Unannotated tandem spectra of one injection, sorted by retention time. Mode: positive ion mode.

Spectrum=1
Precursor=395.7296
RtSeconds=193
# peak_mz  int
394.087  14
384.744  25
379.069  14
363.186  16
356.205  26
347.162  17
335.212  22
334.075  17
331.158  18
309.192  25
262.092  18
245.155  23
229.103  16
210.121  30
206.091  22
200.134  29
185.111  37
177.108  34
166.089  26
157.099  19
147.105  19
144.079  38
133.083  23
90.059  22
89.060  100

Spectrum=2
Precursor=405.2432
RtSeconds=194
# peak_mz  int
405.246  90
403.250  5
403.213  13
395.227  10
388.173  7
387.164  10
369.248  5
365.155  6
352.184  7
351.177  6
349.180  5
345.025  5
279.150  6
278.196  6
265.174  6
263.150  7
250.145  8
238.081  5
237.076  12
233.091  4
194.051  9
193.049  100
178.118  6
177.116  9
148.991  4
133.089  28
111.047  6
89.062  18

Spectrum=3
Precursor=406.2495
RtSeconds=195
# peak_mz  int
406.246  20
404.184  5
387.163  20
369.162  5
282.105  5
265.170  6
256.065  6
243.153  10
238.079  9
223.147  5
221.139  19
220.929  6
199.119  5
193.049  51
186.111  5
177.111  32
175.091  6
166.087  5
146.093  5
142.092  5
134.087  9
133.087  100
131.062  5
124.078  5
102.071  5
90.062  5
89.059  64
87.042  5

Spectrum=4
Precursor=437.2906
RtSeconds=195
# peak_mz  int
435.236  49
429.278  29
421.205  14
409.973  11
395.250  20
385.812  21
377.195  17
372.232  21
365.171  18
354.296  32
341.102  14
312.137  16
309.210  16
307.166  18
307.120  14
285.091  25
271.925  20
265.174  39
263.043  29
253.025  17
203.125  24
199.127  31
177.114  25
176.100  17
155.082  28
133.087  100
113.987  27
87.044  33

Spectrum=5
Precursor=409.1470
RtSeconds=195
# peak_mz  int
409.146  100
407.253  6
402.226  9
400.255  5
399.742  7
397.243  9
385.127  4
375.133  4
348.221  11
333.208  7
299.192  4
265.173  7
245.136  6
228.120  4
222.138  11
221.137  6
210.099  4
207.081  6
188.101  8
177.116  18
176.113  5
159.104  7
151.065  8
135.104  5
134.084  5
133.086  28
120.082  5
89.060  12

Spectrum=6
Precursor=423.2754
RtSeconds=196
# peak_mz  int
423.274  21
421.222  20
417.755  30
415.772  17
415.263  41
414.760  32
406.749  14
406.242  28
395.217  16
393.256  20
373.219  15
372.017  14
296.194  16
281.054  16
273.144  15
265.166  31
239.148  26
221.138  58
195.128  25
187.100  17
181.042  15
177.111  38
168.113  18
149.075  14
135.097  16
134.091  19
133.086  100
89.059  65

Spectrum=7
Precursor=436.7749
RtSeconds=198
# peak_mz  int
436.769  9
435.237  7
428.762  11
428.262  25
397.246  6
384.227  7
371.229  5
353.216  14
309.188  5
287.173  5
283.175  11
274.175  4
265.164  24
243.153  17
232.124  5
222.155  5
221.258  5
221.139  34
199.126  9
197.137  4
177.111  51
175.098  7
166.091  10
155.099  8
133.086  100
131.072  8
102.070  4
89.059  69

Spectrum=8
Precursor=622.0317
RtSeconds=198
# peak_mz  int
622.029  100
618.380  5
584.115  4
563.541  7
558.011  6
540.015  11
495.123  3
485.299  3
477.997  4
475.989  3
458.956  5
455.992  3
418.177  4
393.980  3
355.093  3
351.957  3
350.929  4
329.955  5
291.933  4
289.940  4
287.944  3
274.937  5
272.930  3
267.961  3
254.926  3
228.901  3
226.002  3
165.062  4

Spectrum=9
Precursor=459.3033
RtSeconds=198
# peak_mz  int
450.800  94
441.156  23
425.268  22
409.184  27
395.171  33
360.178  22
332.028  35
266.179  23
265.167  24
263.146  32
262.182  33
257.073  34
251.147  39
249.045  29
248.170  31
218.109  46
215.134  26
177.114  90
175.096  29
133.089  100
131.083  48
131.068  47
104.077  30
91.056  42

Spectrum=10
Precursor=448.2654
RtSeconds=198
# peak_mz  int
440.258  11
439.754  50
439.252  91
437.776  22
437.273  36
436.774  11
428.764  37
415.248  12
353.229  11
284.132  12
276.148  15
265.168  13
254.146  17
251.162  10
251.077  10
243.154  10
233.071  13
232.137  13
221.137  21
210.120  18
188.100  29
178.123  15
177.113  31
166.095  14
134.086  11
133.087  100
90.064  12
89.061  51

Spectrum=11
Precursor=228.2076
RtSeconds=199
# peak_mz  int
228.210  9
212.112  7
211.095  3
191.179  15
187.087  12
183.148  100
181.050  12
149.057  36

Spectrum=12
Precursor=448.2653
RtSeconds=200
# peak_mz  int
448.271  4
445.325  5
439.244  16
433.190  5
432.194  23
431.191  45
281.095  6
261.131  4
238.075  5
237.104  6
237.075  35
218.093  4
210.115  10
194.051  20
193.049  100
189.045  4
178.113  5
177.114  9
151.067  6
149.021  6
147.064  4
143.056  4
135.102  4
133.087  20
131.068  6
103.036  8
101.059  5
89.060  9

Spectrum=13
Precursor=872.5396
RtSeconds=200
# peak_mz  int
872.540  100
777.397  18
768.472  38
768.019  20
729.084  15
707.264  23
668.223  17
655.822  30
655.345  21
637.234  20
635.251  26
613.356  23
577.122  17
531.038  26
520.719  23
508.163  16
464.969  18
457.177  16
415.990  17
410.301  19
402.977  18
324.238  15
305.163  17
284.122  19
258.114  16
213.109  20
206.137  26
113.090  20

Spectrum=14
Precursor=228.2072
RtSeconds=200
# peak_mz  int
211.061  26
184.167  23
183.157  100
183.117  15
179.038  12
173.136  18
97.968  16

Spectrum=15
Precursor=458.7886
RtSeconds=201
# peak_mz  int
457.230  16
456.350  7
456.331  6
450.278  16
397.236  15
371.232  6
355.244  5
354.224  6
353.220  16
327.202  6
310.195  8
309.193  18
287.184  9
270.192  5
265.163  8
256.118  6
243.149  9
221.142  27
219.118  9
210.113  10
199.128  6
177.111  63
175.094  7
135.107  5
133.086  100
103.039  5
89.090  6
89.060  74

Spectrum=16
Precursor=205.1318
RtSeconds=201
# peak_mz  int
205.134  100
188.127  13
186.110  14
174.117  19
170.122  22
148.088  20

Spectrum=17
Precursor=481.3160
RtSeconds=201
# peak_mz  int
472.797  90
464.249  26
461.100  27
459.281  37
439.101  26
427.080  31
411.191  24
403.186  32
399.256  25
386.162  21
372.979  20
355.232  21
353.218  18
331.711  28
326.128  32
325.168  31
256.897  22
228.117  59
195.097  25
178.112  27
175.090  35
173.125  32
139.109  33
133.088  100
115.079  56
85.025  19

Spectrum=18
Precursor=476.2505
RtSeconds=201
# peak_mz  int
476.247  100
474.339  22
474.115  26
473.317  32
472.746  24
459.244  31
456.770  29
438.150  22
419.100  24
407.985  46
354.105  27
335.176  33
325.135  23
299.125  31
249.041  26
246.914  31
241.161  25
221.119  31
220.102  36
219.034  37
195.098  32
193.054  36
178.874  21
175.099  40
170.056  37
154.126  37
134.086  30
133.089  42

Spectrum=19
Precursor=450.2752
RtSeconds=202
# peak_mz  int
443.256  25
439.254  14
435.342  14
431.187  17
421.745  19
411.147  13
353.230  13
326.125  14
288.119  17
277.139  14
265.162  35
239.084  15
229.067  19
225.192  16
221.141  20
199.122  37
196.123  17
193.051  49
178.117  26
177.111  87
175.102  19
164.099  19
161.113  18
146.094  23
133.084  100
130.090  22
115.960  20
89.059  76

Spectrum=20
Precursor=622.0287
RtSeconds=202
# peak_mz  int
622.029  100
619.371  7
595.575  6
584.231  6
580.362  5
579.313  5
558.024  6
541.013  4
540.001  9
538.011  5
503.395  4
478.275  6
477.978  5
463.669  5
458.012  5
455.976  6
429.076  5
393.967  9
372.965  4
349.973  10
349.187  5
331.957  12
329.952  9
290.934  5
289.942  6
287.939  6
248.931  5
102.059  7

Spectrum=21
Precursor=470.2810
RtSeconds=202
# peak_mz  int
461.765  8
461.264  23
458.792  15
450.780  11
427.288  14
423.169  8
265.168  15
263.152  13
254.142  13
235.110  8
232.133  13
230.144  9
222.141  13
221.145  15
217.102  8
210.112  9
207.121  9
199.123  17
181.134  10
177.111  36
173.123  9
166.095  11
144.077  15
133.087  100
103.038  8
102.063  12
91.069  11
89.046  10

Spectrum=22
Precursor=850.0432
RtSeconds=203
# peak_mz  int
850.043  59
848.420  8
847.299  7
811.049  5
809.089  9
809.006  22
808.000  100
805.628  10
694.968  6
675.982  11
663.051  5
563.965  6
531.028  5
513.246  5
474.178  6
436.188  5
412.160  6
409.941  5
407.213  5
397.095  5
359.949  6
331.230  8
319.933  6
305.253  7
297.932  7
257.924  5
236.970  6
229.128  7

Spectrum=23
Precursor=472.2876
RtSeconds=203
# peak_mz  int
465.495  5
457.253  5
353.218  8
327.205  8
311.209  5
302.052  5
283.175  5
279.073  5
243.150  10
239.156  13
221.136  26
199.123  19
195.119  6
178.119  9
177.112  77
177.077  7
175.099  8
167.111  5
155.098  15
150.130  5
134.088  12
133.087  100
117.094  9
103.036  8
89.059  73
87.042  11
86.102  5
80.053  5

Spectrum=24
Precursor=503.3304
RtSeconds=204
# peak_mz  int
503.331  62
501.333  18
500.221  36
495.309  57
494.840  44
494.805  23
489.049  21
483.241  27
466.448  41
460.106  23
380.186  18
331.020  24
314.099  26
268.055  18
251.164  19
232.925  20
231.059  33
230.120  24
223.133  24
221.136  30
219.082  37
208.088  19
188.050  21
177.113  66
175.128  28
138.977  37
133.087  100
89.061  34

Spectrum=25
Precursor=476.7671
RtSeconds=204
# peak_mz  int
474.176  24
468.790  27
466.736  23
461.252  25
447.241  26
443.774  27
414.244  33
371.225  34
316.183  30
307.181  32
295.176  89
265.098  35
245.074  34
237.077  36
221.136  24
194.053  23
193.047  88
177.116  41
175.145  31
164.095  26
155.097  28
146.949  38
133.084  100
131.069  23
120.080  25
103.039  98
101.000  26
86.100  27

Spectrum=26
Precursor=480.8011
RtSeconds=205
# peak_mz  int
480.796  30
479.250  20
478.281  15
473.173  14
472.780  13
472.289  29
462.259  12
454.132  18
375.204  15
339.130  18
320.016  12
306.152  14
295.175  13
280.145  12
265.167  25
254.150  12
228.119  17
221.137  60
219.123  23
188.106  13
177.109  33
172.105  13
147.069  21
133.088  71
120.041  13
117.092  12
103.040  46
89.059  100

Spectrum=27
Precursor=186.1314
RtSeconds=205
# peak_mz  int
186.130  100
164.113  43
163.118  65
163.097  32
159.116  20
158.119  6
146.100  18
145.955  19
145.100  22
132.887  23
131.092  17
127.093  25
103.057  27
99.063  25
85.064  13

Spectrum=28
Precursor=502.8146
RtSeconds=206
# peak_mz  int
502.816  20
501.254  10
494.298  14
485.292  10
483.279  7
397.243  11
378.230  6
371.230  6
353.216  11
287.154  8
274.186  10
265.157  10
243.151  24
232.135  7
221.139  25
193.037  6
188.103  9
178.115  8
177.111  65
175.097  9
134.091  9
133.085  100
131.071  13
117.090  9
113.062  8
90.060  6
89.083  7
89.060  58

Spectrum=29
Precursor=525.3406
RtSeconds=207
# peak_mz  int
523.299  56
516.832  100
505.088  24
503.311  35
482.240  46
469.240  24
452.158  29
397.246  56
397.001  26
391.224  22
385.247  49
354.059  37
316.219  35
302.220  47
296.696  32
296.134  46
286.699  32
252.198  30
245.014  27
224.075  26
221.136  28
205.104  59
191.094  40
175.093  39
163.080  30
120.087  45
99.048  56
89.057  36

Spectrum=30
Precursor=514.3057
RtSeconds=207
# peak_mz  int
512.196  11
506.308  18
505.787  48
505.293  62
503.317  40
502.824  22
494.796  10
492.759  11
483.274  21
472.810  10
442.263  11
441.278  12
338.230  10
331.164  11
309.186  15
284.179  14
243.125  10
221.137  31
188.108  11
177.111  83
176.119  10
162.110  12
147.103  11
144.084  14
133.087  100
117.090  10
113.057  11
89.061  43

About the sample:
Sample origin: Homo sapiens
Mass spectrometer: maXis
Preparation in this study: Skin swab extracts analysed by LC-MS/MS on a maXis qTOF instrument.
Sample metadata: material: skin swab extract
Data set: skin swabs
Tags: skin swabs, lesions
